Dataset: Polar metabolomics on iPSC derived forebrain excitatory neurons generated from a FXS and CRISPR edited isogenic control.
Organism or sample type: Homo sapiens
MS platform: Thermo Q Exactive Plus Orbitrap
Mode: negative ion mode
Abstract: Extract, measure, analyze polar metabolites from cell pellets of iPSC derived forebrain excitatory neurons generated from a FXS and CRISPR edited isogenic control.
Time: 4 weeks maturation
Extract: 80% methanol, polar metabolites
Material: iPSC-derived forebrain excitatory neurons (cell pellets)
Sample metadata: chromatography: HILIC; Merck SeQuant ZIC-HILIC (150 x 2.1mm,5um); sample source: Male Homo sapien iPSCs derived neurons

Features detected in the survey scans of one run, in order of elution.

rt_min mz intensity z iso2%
15.84 223.073 6.3e4 - -
15.84 123.038 6.3e4 - -
15.84 186.067 6.2e4 - -
15.84 182.056 6.1e4 - -
15.84 180.041 6.0e4 - -
15.84 253.084 5.9e4 1 7
15.84 192.077 5.9e4 - -
15.84 215.057 5.9e4 - -
15.84 192.088 5.6e4 - -
15.84 172.070 5.5e4 - -
15.84 182.046 5.4e4 - -
15.84 164.057 5.4e4 - -
15.84 174.030 5.2e4 - -
15.84 246.100 5.0e4 - -
15.84 217.084 4.9e4 - -
15.84 181.051 4.8e4 - -
15.84 227.105 4.7e4 - -
15.84 124.014 4.7e4 - -
15.84 227.068 4.6e4 - -
15.84 197.057 4.5e4 - -
15.84 252.100 4.3e4 - -
15.84 202.062 4.0e4 - -
15.84 139.061 3.9e4 - -
15.84 141.020 3.8e4 - -
15.84 273.111 3.6e4 - -
15.84 264.100 3.6e4 - -
15.84 198.041 3.5e4 - -
15.84 233.104 3.5e4 - -
15.84 245.079 3.3e4 - -
15.84 171.030 3.2e4 - -
15.84 256.095 3.2e4 - -
15.84 101.034 3.1e4 - -
15.84 225.078 3.1e4 - -
15.84 281.116 3.1e4 - -
15.84 265.085 3.1e4 - -
15.84 122.966 3.1e4 - -
15.84 222.078 3.3e4 - -
15.86 197.083 3.7e4 - -
15.86 204.077 3.2e4 - -
15.91 141.066 4.5e4 - -
15.94 117.074 3.5e4 - -
15.94 136.961 3.4e4 - -
15.94 178.073 3.3e4 - -
15.99 117.019 9.4e4 - -
15.99 151.075 4.5e4 - -
16.01 159.893 3.2e4 - -
16.03 91.930 3.4e4 - -
16.03 172.070 3.4e4 - -
16.11 188.954 4.0e4 - -
16.11 164.890 3.4e4 - -
16.13 117.019 8.1e4 - -
16.13 115.920 4.0e4 - -
16.16 135.894 3.4e4 - -
16.20 134.071 6.5e4 - -
16.20 215.093 3.3e4 - -
16.20 76.990 3.1e4 - -
16.23 117.019 9.8e4 - -
16.23 137.054 3.2e4 - -
16.28 92.928 3.2e4 - -
16.32 159.893 3.1e4 - -
16.35 117.019 1.8e5 - -
16.35 156.894 3.9e4 - -
16.35 93.045 3.9e4 - -
16.35 187.098 3.8e4 - -
16.35 147.019 3.7e4 - -
16.35 122.054 3.3e4 - -
16.35 168.077 3.3e4 - -
16.35 190.081 3.2e4 - -
